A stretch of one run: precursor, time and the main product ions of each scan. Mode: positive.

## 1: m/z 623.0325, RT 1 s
+++ (over 50%): 540.0069	623.0337
++ (10 to 50%): 393.9716	455.9887	475.9900	477.9909	541.0065	558.0186
+ (up to 10%): 287.9558	289.9485	290.9309	309.9525	331.9579	351.9619	352.9449	354.9400	373.9575	395.9647	413.9748	415.9693	478.9863

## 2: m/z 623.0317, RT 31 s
+++ (over 50%): 540.0056	623.0315
++ (10 to 50%): 331.9579	393.9744	455.9898	475.9944	477.9903	558.0142
+ (up to 10%): 125.9936	308.9391	309.9475	351.9595	353.9538	354.9370	411.9803	413.9801	415.9732	478.9859	541.0087	602.0205

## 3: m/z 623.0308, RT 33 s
+++ (over 50%): 540.0045	623.0323
++ (10 to 50%): 331.9547	393.9669	415.9721	455.9896	475.9972	477.9905	478.9924	558.0135
+ (up to 10%): 246.9203	288.9310	289.9438	329.9614	351.9583	413.9803	457.9858	541.0067	559.0217

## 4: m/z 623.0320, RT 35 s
+++ (over 50%): 540.0053	623.0320
++ (10 to 50%): 331.9518	393.9724	455.9866	475.9946	477.9898	558.0182
+ (up to 10%): 267.9456	269.9330	290.0061	292.9216	311.9524	333.9476	351.9618	373.9607	395.9692	413.9757	415.9745	457.9864	478.9893	541.0062

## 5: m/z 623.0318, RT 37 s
+++ (over 50%): 540.0060	623.0334
++ (10 to 50%): 351.9633	393.9701	413.9762	415.9726	455.9908	475.9944	477.9905	541.0089	558.0145
+ (up to 10%): 245.9381	267.9456	289.9436	290.9232	291.9367	331.9542	333.9477	353.9549	394.9778	414.9651	476.9929

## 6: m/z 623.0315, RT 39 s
+++ (over 50%): 540.0086	623.0316
++ (10 to 50%): 331.9532	393.9699	413.9788	455.9834	475.9937	477.9866	541.0071	558.0145
+ (up to 10%): 125.9913	289.9456	291.9351	311.9517	351.9597	353.9600	395.9691	411.9880	415.9724	457.9800	559.0171

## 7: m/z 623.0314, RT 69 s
+++ (over 50%): 540.0071	623.0319
++ (10 to 50%): 393.9709	475.9932	477.9936	558.0154
+ (up to 10%): 269.9376	289.9449	331.9546	333.9519	351.9594	353.9607	391.9745	413.9724	415.9719	455.9864	541.0092	559.0235	602.0220

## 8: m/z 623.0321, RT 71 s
+++ (over 50%): 540.0074	623.0316
++ (10 to 50%): 393.9713	413.9756	415.9683	455.9873	475.9921	477.9897	558.0140
+ (up to 10%): 191.9617	269.9399	289.9429	291.9399	331.9514	333.9533	351.9594	353.9471	373.9631	395.9702	414.9646	416.9691	541.0058

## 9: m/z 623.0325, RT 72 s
+++ (over 50%): 540.0072	623.0310
++ (10 to 50%): 393.9701	413.9782	415.9711	475.9938	477.9886	541.0132	558.0176
+ (up to 10%): 269.9376	289.9419	290.9312	291.9411	331.9532	351.9623	352.9500	353.9577	373.9648	455.9849	457.9805

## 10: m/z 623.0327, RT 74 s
+++ (over 50%): 540.0049	623.0321
++ (10 to 50%): 393.9698	413.9783	455.9897	475.9937	477.9880	558.0149
+ (up to 10%): 269.9378	289.9437	331.9551	351.9585	353.9509	373.9665	394.9701	395.9615	411.9825	415.9678	457.9832	478.9871	541.0131	542.0099

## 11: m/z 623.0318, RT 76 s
+++ (over 50%): 540.0050	623.0328
++ (10 to 50%): 393.9727	413.9782	415.9717	455.9863	475.9920	477.9902	558.0122
+ (up to 10%): 290.9229	309.9519	331.9528	351.9609	353.9550	411.9873	414.9742	478.9931	541.0073

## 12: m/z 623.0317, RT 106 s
+++ (over 50%): 540.0081	623.0339
++ (10 to 50%): 331.9581	393.9675	413.9749	415.9732	455.9864	475.9910	477.9898	541.0002	558.0168
+ (up to 10%): 125.9943	269.9395	274.9468	289.9468	290.9269	291.9419	329.9565	351.9576	416.9557	457.9841	476.9923

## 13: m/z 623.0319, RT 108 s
+++ (over 50%): 540.0060	623.0306
++ (10 to 50%): 331.9546	393.9685	415.9709	455.9861	475.9917	477.9883	541.0094	558.0154
+ (up to 10%): 125.9917	267.9400	269.9373	289.9487	291.9437	311.9489	329.9615	351.9645	373.9604	395.9627	413.9774	478.9955

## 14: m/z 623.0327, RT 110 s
+++ (over 50%): 540.0049	623.0324
++ (10 to 50%): 393.9691	413.9790	415.9743	455.9861	475.9945	477.9900	558.0195
+ (up to 10%): 269.9390	287.9464	290.0090	291.9380	331.9540	351.9610	353.9546	371.9677	414.9667	416.9644	457.9867	541.0073	542.0222

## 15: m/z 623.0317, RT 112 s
+++ (over 50%): 540.0070	623.0332
++ (10 to 50%): 393.9706	455.9882	475.9959	477.9875	558.0167
+ (up to 10%): 125.9930	287.9475	290.9284	329.9592	331.9516	349.9663	351.9640	353.9601	371.9703	413.9762	415.9709	457.9792	541.0137	542.0134	602.0228

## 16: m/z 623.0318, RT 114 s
+++ (over 50%): 540.0056	623.0320
++ (10 to 50%): 393.9704	413.9743	455.9904	475.9923	477.9915	558.0177
+ (up to 10%): 269.9355	290.9315	331.9528	351.9559	353.9603	414.9693	415.9765	457.9806	478.9870	541.0012

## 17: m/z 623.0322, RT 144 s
+++ (over 50%): 540.0038	623.0309
++ (10 to 50%): 393.9728	413.9704	415.9731	455.9856	475.9929	477.9908	558.0198
+ (up to 10%): 269.9363	287.9425	331.9543	333.9487	349.9647	352.9524	353.9568	416.9601	457.9869	478.9749	541.0114	559.0209

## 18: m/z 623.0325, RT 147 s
+++ (over 50%): 540.0067	623.0306
++ (10 to 50%): 331.9546	351.9603	393.9692	413.9788	455.9849	475.9949	477.9887	541.0092	558.0134
+ (up to 10%): 168.0061	289.9429	329.9573	333.9456	353.9561	373.9633	415.9708	457.9811	478.9836

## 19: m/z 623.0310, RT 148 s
+++ (over 50%): 540.0067	623.0317
++ (10 to 50%): 393.9698	413.9740	415.9729	455.9857	475.9931	477.9897	558.0142
+ (up to 10%): 125.9924	269.9370	287.9440	289.9484	331.9492	351.9636	353.9548	373.9692	478.9867	494.0167	541.0089

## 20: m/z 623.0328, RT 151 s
+++ (over 50%): 540.0054	623.0315
++ (10 to 50%): 393.9719	415.9775	455.9887	475.9966	477.9876	541.0087	558.0200
+ (up to 10%): 274.9316	289.9427	291.9411	311.9533	329.9563	331.9521	333.9496	351.9557	353.9544	373.9648	413.9792	457.9793

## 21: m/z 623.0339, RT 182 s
+++ (over 50%): 540.0073	623.0334
++ (10 to 50%): 393.9711	455.9883	457.9871	475.9936	477.9912	558.0173
+ (up to 10%): 247.9397	289.9420	295.1517	331.9558	351.9605	394.9746	395.9749	413.9770	415.9729	478.9983	541.0097	602.0259

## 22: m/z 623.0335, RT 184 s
+++ (over 50%): 540.0080	623.0312
++ (10 to 50%): 331.9542	393.9723	413.9786	415.9717	455.9874	457.9875	475.9926	477.9915	558.0187
+ (up to 10%): 291.9380	311.9480	333.9498	351.9670	353.9487	373.9635	394.9766	395.9656	478.9965	541.0082

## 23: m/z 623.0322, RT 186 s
+++ (over 50%): 540.0046	623.0329
++ (10 to 50%): 393.9724	455.9884	475.9916	477.9899	558.0176
+ (up to 10%): 123.0432	181.0845	289.9413	292.9190	309.1672	331.9542	351.9635	352.9466	353.9578	371.9585	391.9776	413.9737	415.9714	457.9857	541.0097

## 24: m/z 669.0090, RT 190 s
+++ (over 50%): 345.0026	346.9998
++ (10 to 50%): 346.0049
+ (up to 10%): 151.9670	165.0682	169.9772	171.9742	274.9981	276.9959	305.0113	307.0084	342.9943	348.0025	348.9962	364.9883	366.9840

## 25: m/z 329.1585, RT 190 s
+++ (over 50%): 165.0664
++ (10 to 50%): 86.9387	119.0731	166.0685	261.9921	278.9959
+ (up to 10%): 118.0639	120.0760	123.0417	148.0639	149.0633	151.0620	164.0583	166.0240	167.0707	170.0590	197.0769	208.0389	233.0014	243.9908	245.0001	255.1194

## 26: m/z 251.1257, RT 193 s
+++ (over 50%): 165.0546	193.0500	235.0605
++ (10 to 50%): 123.0444	137.0591	147.0451
+ (up to 10%): 91.0539	109.0644	117.0721	119.0491	151.0337	151.0757	161.0594	161.0947	166.0586	179.0738	193.0860	207.0644	207.1049	220.0747	233.0834	236.0642

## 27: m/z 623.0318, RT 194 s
+++ (over 50%): 540.0046	623.0302
++ (10 to 50%): 331.9554	393.9706	413.9711	415.9741	455.9909	475.9916	477.9909	541.0130	558.0143
+ (up to 10%): 209.0759	323.1450	337.1117	351.1757	351.9546	353.9556	373.9631	395.9714	457.9872	478.9763	559.0151

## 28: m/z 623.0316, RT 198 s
+++ (over 50%): 540.0050	623.0328
++ (10 to 50%): 393.9725	415.9757	455.9884	475.9986	477.9867	558.0135
+ (up to 10%): 237.1124	289.9508	291.9420	311.9482	331.9534	333.9528	335.1543	341.1610	351.9592	411.9795	413.9764	478.9826	541.0132	602.0189

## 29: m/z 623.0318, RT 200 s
+++ (over 50%): 540.0074	623.0299
++ (10 to 50%): 393.9741	413.9794	415.9711	455.9876	475.9929	477.9921	558.0180
+ (up to 10%): 290.9319	291.9439	295.1539	323.1489	331.9530	333.9548	337.1005	351.9572	353.9604	373.9648	381.1902	457.9837	541.0084

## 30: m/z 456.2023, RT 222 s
+++ (over 50%): 318.0967
++ (10 to 50%): 123.0424	179.0666	181.0861	209.0792	300.0869	319.0993	385.2029	456.1975
+ (up to 10%): 137.0594	159.0913	162.0136	165.0524	173.0935	187.9975	193.0835	195.1058	237.1101	255.1216	267.1268	325.1633	454.2190

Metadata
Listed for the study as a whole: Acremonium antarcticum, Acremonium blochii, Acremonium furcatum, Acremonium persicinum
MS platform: impact HD
Preparation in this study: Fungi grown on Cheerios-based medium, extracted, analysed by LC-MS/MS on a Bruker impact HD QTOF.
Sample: method: LC-MS/MS, Bruker impact HD; medium: Cheerios-based medium
Data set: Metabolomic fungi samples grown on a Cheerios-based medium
